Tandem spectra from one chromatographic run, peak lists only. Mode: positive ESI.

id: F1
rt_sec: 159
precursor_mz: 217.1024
peak_mz: [93.067,97.027,106.038,106.066,116.049,116.988,121.065,122.065,134.062,135.067,152.028,157.102,173.037,178.984,184.036,186.074,199.132,203.097]
abundance: [40,106,104,81,45,96,917,91,1000,45,73,66,63,45,71,81,73,45]

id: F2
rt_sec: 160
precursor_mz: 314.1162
peak_mz: [113.968,149.061,150.067,185.012,185.066,210.073,215.083,216.068,237.086,248.169,260.099,264.082,272.067,273.088,279.117,291.095,294.126,303.109]
abundance: [92,1000,165,89,89,121,95,102,108,130,95,102,105,152,124,102,105,111]

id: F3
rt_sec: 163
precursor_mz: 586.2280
peak_mz: [119.048,147.045,172.045,174.092,175.039,200.060,200.101,207.065,218.117,228.100,380.170,381.170,382.173,584.175,586.229]
abundance: [51,51,35,124,190,41,35,283,238,61,882,162,40,36,1000]

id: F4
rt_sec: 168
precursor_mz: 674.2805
peak_mz: [121.064,122.063,129.072,141.068,170.075,177.123,198.067,213.090,214.092,224.107,246.112,285.196,349.145,357.133,358.145,375.139,672.227,674.279]
abundance: [170,57,64,62,50,69,44,1000,104,44,57,50,55,51,46,52,43,465]

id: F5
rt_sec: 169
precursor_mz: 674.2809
peak_mz: [121.065,132.081,145.049,195.080,213.091,214.097,231.136,271.308,375.142,375.247,473.210,474.223,496.200,504.089,519.755,599.721,655.195,674.279]
abundance: [172,105,138,298,606,314,108,120,151,138,166,280,108,129,105,185,132,1000]

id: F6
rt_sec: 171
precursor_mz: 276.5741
peak_mz: [119.048,147.044,161.014,175.041,176.045,177.008,183.032,203.027,207.065,208.072,221.036,222.047,229.049,231.050,247.099,256.061,263.043,265.057]
abundance: [164,128,124,283,73,93,65,275,1000,57,96,282,67,81,51,356,120,140]

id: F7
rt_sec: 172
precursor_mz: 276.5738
peak_mz: [119.051,147.043,161.012,163.073,175.040,203.026,203.066,207.068,208.069,221.028,222.050,231.053,246.034,251.031,256.068,258.055,263.043,265.062]
abundance: [360,215,269,194,726,204,495,1000,323,328,559,285,199,199,285,280,365,194]

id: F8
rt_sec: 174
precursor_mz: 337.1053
peak_mz: [145.024,145.096,151.056,160.966,175.039,177.057,189.019,209.040,213.135,224.039,231.099,232.087,232.106,301.025,303.017,304.994,333.138,337.104]
abundance: [59,56,72,56,193,128,76,59,61,74,111,74,74,63,65,69,82,1000]

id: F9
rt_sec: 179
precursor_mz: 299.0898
peak_mz: [130.979,147.042,158.072,175.038,176.042,181.053,214.031,219.177,227.111,231.103,244.068,253.141,258.040,273.063,275.029,279.093,283.153,299.088]
abundance: [68,92,82,150,95,112,71,82,102,122,102,82,99,105,71,95,85,1000]

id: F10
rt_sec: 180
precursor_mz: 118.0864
peak_mz: [76.936,118.087]
abundance: [72,1000]

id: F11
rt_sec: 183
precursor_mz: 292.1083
peak_mz: [118.076,157.075,158.081,175.032,175.051,179.070,208.029,217.032,226.100,231.085,239.095,247.095,251.070,265.086,279.143,280.063,280.096,292.108]
abundance: [97,235,170,70,103,76,70,85,91,79,91,97,117,79,79,132,79,1000]

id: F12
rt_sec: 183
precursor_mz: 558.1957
peak_mz: [97.029,131.047,132.959,133.064,140.075,159.123,176.042,177.049,177.091,190.085,207.064,208.068,209.126,257.114,352.141,353.146,538.253,558.190]
abundance: [100,111,104,145,163,100,138,239,107,228,426,152,142,118,1000,242,128,502]

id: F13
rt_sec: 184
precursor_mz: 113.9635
peak_mz: [88.952,90.948,108.959,113.964]
abundance: [220,308,242,1000]

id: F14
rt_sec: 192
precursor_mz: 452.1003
peak_mz: [175.041,187.040,203.071,204.073,208.030,245.080,246.088,288.088,452.106]
abundance: [116,125,1000,93,79,471,64,89,129]

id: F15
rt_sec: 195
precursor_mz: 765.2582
peak_mz: [207.065,340.228,405.116,421.203,439.208,457.233,483.205,493.195,501.220,509.203,511.174,581.167,683.223,701.213,702.205,703.231,719.231,750.318]
abundance: [218,71,73,155,201,109,228,92,121,73,107,77,86,1000,285,92,136,79]

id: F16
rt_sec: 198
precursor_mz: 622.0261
peak_mz: [121.057,134.065,147.042,161.091,187.006,207.064,211.095,223.147,247.096,323.097,337.094,351.197,373.994,475.998,515.120,540.006,585.332,622.027]
abundance: [113,94,102,105,88,468,85,96,107,102,96,94,85,107,99,171,116,1000]

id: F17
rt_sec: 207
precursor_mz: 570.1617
peak_mz: [130.052,147.043,175.119,177.033,177.059,179.049,188.076,207.065,214.021,226.053,275.050,290.051,337.105,404.090,405.096,448.269,552.143,568.192]
abundance: [192,268,187,348,252,268,212,439,207,601,465,202,207,1000,192,187,793,202]

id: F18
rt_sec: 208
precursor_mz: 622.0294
peak_mz: [177.061,183.106,201.163,207.066,221.201,287.955,353.146,369.113,370.080,371.080,372.078,392.115,431.167,459.128,475.652,619.198,619.282,622.029]
abundance: [54,54,66,104,66,74,53,56,122,54,66,58,68,61,69,63,59,1000]

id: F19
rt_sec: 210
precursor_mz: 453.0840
peak_mz: [175.039,187.038,203.071,204.075,245.081,246.083]
abundance: [74,86,1000,103,332,63]

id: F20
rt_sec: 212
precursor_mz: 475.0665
peak_mz: [201.005,204.785,219.070,231.097,243.118,267.058,268.067,275.130,285.071,295.165,304.043,326.146,343.060,439.212,459.273,460.292,473.140,475.067]
abundance: [70,86,86,77,74,93,90,70,93,70,77,77,79,151,151,74,72,1000]

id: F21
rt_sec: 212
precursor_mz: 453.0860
peak_mz: [175.038,187.038,203.070,204.073,205.071,245.081,246.085,247.088,288.084]
abundance: [69,54,1000,121,50,551,46,41,138]

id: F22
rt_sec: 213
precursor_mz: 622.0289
peak_mz: [137.059,149.025,151.081,233.064,241.027,248.923,290.057,296.965,315.157,332.935,337.102,353.964,381.143,391.073,421.235,506.242,607.237,622.031]
abundance: [97,108,88,108,99,91,114,88,91,82,102,80,85,139,82,91,114,1000]

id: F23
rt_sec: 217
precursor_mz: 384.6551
peak_mz: [97.063,110.076,136.078,169.138,171.089,191.047,192.147,199.025,202.058,221.082,241.078,262.999,267.002,271.102,333.067,341.346,346.144,384.658]
abundance: [70,57,72,66,62,68,60,68,66,134,96,77,79,70,64,60,89,1000]

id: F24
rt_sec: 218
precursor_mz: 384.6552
peak_mz: [97.065,129.065,133.100,171.028,173.012,181.102,186.103,228.099,242.999,267.028,267.107,272.109,340.144,344.115,363.140,367.659,383.004,384.655]
abundance: [111,111,111,107,128,107,111,99,99,103,111,111,156,99,99,99,119,1000]

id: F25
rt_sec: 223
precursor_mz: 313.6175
peak_mz: [93.070,105.030,116.984,133.104,149.059,150.062,153.012,206.076,219.076,223.112,224.091,228.107,229.097,244.101,276.190,293.088,301.077,302.110]
abundance: [146,157,110,114,1000,139,139,154,110,99,106,103,209,121,146,157,125,135]

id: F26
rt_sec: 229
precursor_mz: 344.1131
peak_mz: [98.972,163.076,186.017,187.149,246.120,258.042,268.183,271.044,272.059,273.065,286.037,288.086,300.046,301.057,316.082,329.093,330.088,344.115]
abundance: [80,139,82,85,82,256,87,92,157,174,102,271,192,299,418,440,119,1000]

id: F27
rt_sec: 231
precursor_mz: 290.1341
peak_mz: [122.061,130.063,131.067,198.078,200.109,201.106,202.092,203.072,212.049,232.115,233.110,234.106,245.083,246.085,247.082,258.029,270.149,273.067]
abundance: [137,647,168,212,195,106,106,339,140,110,377,182,1000,233,147,127,301,130]

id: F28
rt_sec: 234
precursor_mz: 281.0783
peak_mz: [120.992,121.105,123.123,132.055,133.098,144.083,159.110,168.144,174.063,201.158,213.080,214.101,223.101,229.940,248.142,264.987,275.089,281.078]
abundance: [224,143,124,124,137,106,124,130,118,149,112,211,149,199,155,174,180,1000]

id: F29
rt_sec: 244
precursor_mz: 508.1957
peak_mz: [105.035,121.065,127.038,138.090,189.164,231.059,233.095,237.124,249.070,281.082,302.188,332.119,371.120,417.247,419.089,490.190,492.152,508.195]
abundance: [1000,677,95,460,81,106,97,84,187,109,97,81,150,95,92,95,84,699]

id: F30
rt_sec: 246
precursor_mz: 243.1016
peak_mz: [115.057,118.000,131.050,131.086,145.102,153.075,154.077,162.056,175.034,187.075,189.050,199.078,203.014,203.073,219.944,228.065,240.920,243.104]
abundance: [212,274,292,186,168,230,283,186,230,301,186,177,212,195,265,230,195,1000]

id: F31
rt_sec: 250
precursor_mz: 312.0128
peak_mz: [115.056,116.987,124.991,135.113,149.059,157.124,159.964,201.015,208.072,217.059,222.936,228.930,239.055,244.927,269.081,282.110,294.234,312.011]
abundance: [50,52,55,64,119,48,45,50,48,52,45,48,64,64,114,76,50,1000]

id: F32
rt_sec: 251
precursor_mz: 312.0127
peak_mz: [111.118,133.066,149.061,171.085,187.026,189.054,199.043,203.034,224.181,226.993,251.076,257.079,263.769,268.908,290.873,306.025,310.135,312.010]
abundance: [81,58,336,97,61,75,58,44,69,44,42,81,89,56,42,50,67,1000]

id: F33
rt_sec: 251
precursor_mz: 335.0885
peak_mz: [105.066,113.978,119.081,149.060,150.061,160.041,203.073,207.065,223.095,261.163,272.017,284.983,288.038,289.977,290.035,291.024,292.024,331.217]
abundance: [56,68,65,132,177,106,82,74,50,50,65,68,109,62,1000,132,71,62]

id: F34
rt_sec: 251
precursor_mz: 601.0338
peak_mz: [214.993,219.069,224.110,290.032,292.028,310.065,312.012,312.110,313.012,314.011,330.021,351.118,381.103,437.188,439.262,487.203,503.038,599.131]
abundance: [118,136,114,250,177,195,1000,107,195,239,173,114,121,136,110,151,110,165]

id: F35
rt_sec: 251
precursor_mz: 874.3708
peak_mz: [224.107,247.105,271.141,349.176,401.192,411.221,437.195,599.238,600.234,600.267,613.265,659.265,660.287,661.273,717.284,870.805,871.329,874.361]
abundance: [459,353,336,312,312,410,369,451,320,426,344,1000,312,336,836,336,394,656]

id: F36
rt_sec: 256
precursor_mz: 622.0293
peak_mz: [153.058,225.933,245.931,251.082,254.076,276.024,279.060,291.945,349.132,359.159,413.978,429.229,487.244,509.987,567.113,583.704,598.125,622.026]
abundance: [67,83,70,59,96,61,59,148,59,61,67,61,67,107,85,85,67,1000]

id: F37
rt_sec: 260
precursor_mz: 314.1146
peak_mz: [149.060,150.067,153.974,186.053,186.133,189.043,195.100,197.019,223.100,228.930,229.078,231.009,242.097,277.180,279.039,279.057,297.256,310.671]
abundance: [1000,72,102,89,78,177,72,89,75,106,72,72,113,85,85,78,92,82]

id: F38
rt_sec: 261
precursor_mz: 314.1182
peak_mz: [119.085,149.063,150.038,161.128,177.008,190.045,213.020,217.125,220.934,230.035,243.090,251.238,263.117,266.912,270.115,284.932,288.025,303.105]
abundance: [90,1000,98,109,86,82,78,125,90,129,86,98,82,90,105,82,86,86]

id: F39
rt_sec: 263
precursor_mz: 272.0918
peak_mz: [85.108,128.987,143.106,152.102,162.056,169.159,188.077,194.097,201.045,210.893,214.051,228.954,242.049,245.054,256.126,257.069,258.075,272.096]
abundance: [86,54,57,54,72,72,64,69,84,74,321,59,74,59,79,1000,170,778]

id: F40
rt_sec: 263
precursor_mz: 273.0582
peak_mz: [123.112,138.071,152.975,154.069,156.092,158.929,196.040,197.045,212.071,214.056,219.130,229.074,245.086,256.132,257.069,258.073,258.160,273.061]
abundance: [64,108,56,78,59,68,47,64,52,66,61,49,47,115,1000,108,66,89]

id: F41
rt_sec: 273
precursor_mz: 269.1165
peak_mz: [105.031,116.050,121.067,134.063,178.051,185.110,190.943,202.042,222.139,228.067,229.073,233.079,239.064,253.211]
abundance: [432,591,318,818,341,250,250,659,432,545,1000,364,341,386]

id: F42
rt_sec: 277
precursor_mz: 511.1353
peak_mz: [133.104,154.812,157.069,209.091,222.126,223.082,227.073,267.033,267.062,268.074,272.159,285.074,286.062,395.086,478.178,492.207,509.197,511.139]
abundance: [174,123,95,149,92,127,89,89,1000,139,98,161,158,111,152,98,136,399]

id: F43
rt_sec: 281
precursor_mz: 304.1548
peak_mz: [142.998,160.036,164.043,172.040,181.089,196.110,205.054,221.054,257.034,259.095,260.103,267.163,284.041,285.043,286.005,286.040,302.052,302.103]
abundance: [126,131,76,66,85,72,72,68,75,240,92,68,1000,210,72,286,154,259]

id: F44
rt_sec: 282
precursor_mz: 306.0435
peak_mz: [134.060,284.039,285.042,286.036,304.046,306.044]
abundance: [96,209,43,110,1000,361]

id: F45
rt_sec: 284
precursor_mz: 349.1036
peak_mz: [284.041,286.037,302.053,304.045,305.047,306.040,307.047]
abundance: [156,46,49,1000,146,294,55]

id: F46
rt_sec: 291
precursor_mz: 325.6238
peak_mz: [95.013,101.001,113.962,162.062,171.079,225.088,227.050,228.074,239.070,255.066,258.074,259.103,271.100,282.094,285.113,297.115,302.093,314.092]
abundance: [474,526,592,592,460,566,540,434,934,1000,434,671,526,921,645,750,947,447]

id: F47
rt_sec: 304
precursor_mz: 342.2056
peak_mz: [105.018,121.029,135.079,161.107,163.052,164.069,180.068,199.049,207.120,213.158,221.200,260.228,283.098,286.069,309.013,312.917,340.112,342.205]
abundance: [67,176,62,62,67,144,645,65,65,69,72,129,65,79,77,72,65,1000]

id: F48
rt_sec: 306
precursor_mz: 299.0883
peak_mz: [81.071,101.136,107.004,122.102,129.054,168.078,175.038,189.056,199.067,205.072,220.046,241.050,241.135,243.085,244.069,272.057,287.079,297.151]
abundance: [115,132,136,99,107,103,185,136,95,91,107,123,99,115,99,453,1000,103]

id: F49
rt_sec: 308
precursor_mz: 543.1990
peak_mz: [107.084,133.106,155.088,159.045,250.908,279.066,279.995,281.079,283.095,284.093,296.050,300.064,330.971,371.132,371.260,498.510,507.511,510.002]
abundance: [46,47,46,51,42,74,43,100,1000,111,93,54,46,42,47,51,107,51]

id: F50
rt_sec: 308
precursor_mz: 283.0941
peak_mz: [99.986,135.101,142.065,170.026,214.917,218.055,228.055,235.139,240.126,241.085,250.940,259.066,261.029,267.104,267.872,281.073,281.171,283.090]
abundance: [136,108,197,117,99,94,103,117,89,127,89,94,113,113,164,131,127,1000]

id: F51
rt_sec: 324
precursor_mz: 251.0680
peak_mz: [192.871,251.067]
abundance: [7,1000]

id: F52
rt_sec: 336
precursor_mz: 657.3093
peak_mz: [123.078,169.085,227.091,229.088,246.144,267.119,313.092,413.179,414.185,453.166,453.210,453.379,540.688,599.261,654.339,655.233,655.280,657.310]
abundance: [10,9,55,10,11,27,9,165,35,13,74,9,10,19,12,12,14,1000]

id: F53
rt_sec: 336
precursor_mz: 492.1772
peak_mz: [251.070,264.101,265.099,282.112,283.115,305.128,445.237,446.237,489.193,489.227,490.224]
abundance: [177,1000,107,198,41,58,54,47,67,276,137]

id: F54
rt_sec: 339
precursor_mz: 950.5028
peak_mz: [205.100,219.118,261.164,262.171,359.239,360.238,377.252,378.257,403.230,405.246,421.227,422.241,445.235,467.243,468.244,484.271,485.273,489.223]
abundance: [157,90,59,80,361,152,352,160,120,114,176,63,156,344,77,1000,354,537]

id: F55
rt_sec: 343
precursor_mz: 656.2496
peak_mz: [200.109,272.080,274.274,328.091,331.183,339.104,340.111,354.134,370.129,402.138,478.107,539.113,554.141,574.248,610.067,610.211,637.256,656.248]
abundance: [103,103,92,100,108,222,144,197,103,111,100,144,283,103,97,172,128,1000]

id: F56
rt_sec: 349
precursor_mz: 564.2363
peak_mz: [259.096,260.100,281.079,299.091,304.155,306.146,307.150,324.156]
abundance: [326,66,299,69,103,1000,165,65]

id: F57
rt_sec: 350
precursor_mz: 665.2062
peak_mz: [196.109,229.047,259.096,281.054,284.065,290.065,296.083,305.084,416.119,417.123,420.154,425.127,428.132,536.102,536.162,536.662,537.165,556.659]
abundance: [147,98,91,85,85,92,91,286,1000,129,124,162,85,98,459,417,260,93]

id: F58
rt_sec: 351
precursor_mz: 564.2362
peak_mz: [181.088,196.119,229.047,259.097,260.100,281.078,299.088,304.155,305.160,306.148,307.146,318.098,324.153]
abundance: [76,55,46,344,99,367,106,115,41,1000,132,74,57]

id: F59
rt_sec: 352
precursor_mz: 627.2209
peak_mz: [267.063,282.077,285.077,369.131,370.134]
abundance: [101,50,72,1000,164]

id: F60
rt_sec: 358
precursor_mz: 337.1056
peak_mz: [95.083,175.034,219.175,227.025,251.091,254.045,264.092,274.103,281.118,301.158,303.049,309.095,310.012,317.012,323.077,324.086,325.100,337.104]
abundance: [37,38,40,33,45,51,37,45,55,33,43,33,33,38,43,37,111,1000]

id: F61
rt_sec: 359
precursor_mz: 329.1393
peak_mz: [85.063,149.059,175.040,177.050,217.086,227.073,239.072,241.036,244.984,245.078,246.083,259.095,271.099,285.116,297.111,327.122,327.161,329.142]
abundance: [63,188,155,60,138,296,131,78,59,1000,62,78,92,60,96,521,889,631]

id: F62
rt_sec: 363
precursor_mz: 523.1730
peak_mz: [244.061,265.085,266.087,272.055,281.076,282.062,282.081,299.092]
abundance: [42,1000,182,132,189,44,43,57]

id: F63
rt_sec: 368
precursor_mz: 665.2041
peak_mz: [241.085,243.064,259.095,278.070,287.074,296.080,305.086,315.053,333.065,407.117,410.123,416.120,417.122,425.125,536.160,536.661,537.163,556.673]
abundance: [41,56,253,132,195,393,133,72,176,218,307,691,171,174,1000,661,255,41]

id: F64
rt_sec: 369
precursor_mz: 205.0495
peak_mz: [120.046,120.082,121.087,143.090,145.043,147.046,149.063,156.029,160.017,162.029,175.090,177.052,181.046,186.055,187.960,192.067,205.051]
abundance: [113,134,94,47,68,50,63,92,102,147,29,105,52,71,66,52,1000]

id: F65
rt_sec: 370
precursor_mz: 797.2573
peak_mz: [281.079,282.084,299.089,300.094,539.170,540.170]
abundance: [1000,148,298,44,268,84]

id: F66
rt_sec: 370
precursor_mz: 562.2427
peak_mz: [81.031,217.053,218.053,229.041,243.174,259.053,259.096,260.101,281.082,299.085,303.195,304.152,304.200,306.149]
abundance: [41,98,47,40,186,65,1000,172,60,66,278,176,48,56]

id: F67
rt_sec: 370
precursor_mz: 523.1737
peak_mz: [131.044,189.053,203.180,259.099,261.102,264.851,265.084,266.087,267.086,268.054,272.765,281.081,296.091,299.090,392.112,405.692,521.160,521.257]
abundance: [50,117,65,156,78,80,1000,78,60,52,76,280,52,122,55,52,73,52]

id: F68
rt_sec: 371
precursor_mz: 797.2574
peak_mz: [259.095,270.075,281.079,282.084,299.090,300.092,322.105,539.166,540.169]
abundance: [44,49,1000,163,154,55,59,374,115]

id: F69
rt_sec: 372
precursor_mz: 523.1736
peak_mz: [133.098,139.077,145.099,251.069,259.095,259.915,265.086,266.090,270.069,278.066,279.062,281.075,299.085,335.257,336.266,485.167,495.083,504.178]
abundance: [90,92,87,92,112,92,1000,286,87,101,120,241,182,336,98,84,98,126]

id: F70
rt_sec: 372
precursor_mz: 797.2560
peak_mz: [281.079,282.087,283.081,299.089,539.170,540.172]
abundance: [1000,82,50,288,172,47]

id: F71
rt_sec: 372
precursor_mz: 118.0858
peak_mz: [115.056,118.087]
abundance: [55,1000]

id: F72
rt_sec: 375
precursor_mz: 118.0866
peak_mz: [116.971,117.070,117.960,118.086]
abundance: [53,91,106,1000]

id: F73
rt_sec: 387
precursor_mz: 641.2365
peak_mz: [233.083,297.074,298.079,315.082,316.081,351.122,397.158,399.142,400.147]
abundance: [186,485,88,466,42,54,65,1000,183]

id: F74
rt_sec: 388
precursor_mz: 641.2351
peak_mz: [233.083,243.101,297.071,298.080,315.087,316.080,397.163,399.140,400.140,401.153,518.686]
abundance: [192,92,257,62,347,45,146,1000,132,47,45]

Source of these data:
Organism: Citrus sinensis
MS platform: maXis 4G
Preparation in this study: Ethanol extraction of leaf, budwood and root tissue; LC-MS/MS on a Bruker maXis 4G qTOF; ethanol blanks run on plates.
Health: Sick
Disease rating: 3
Strain: Hamlin scion
Genotype: rootstock Swingle
Extract: ethanol
Setting: orchard grove
Material: Roots
Title: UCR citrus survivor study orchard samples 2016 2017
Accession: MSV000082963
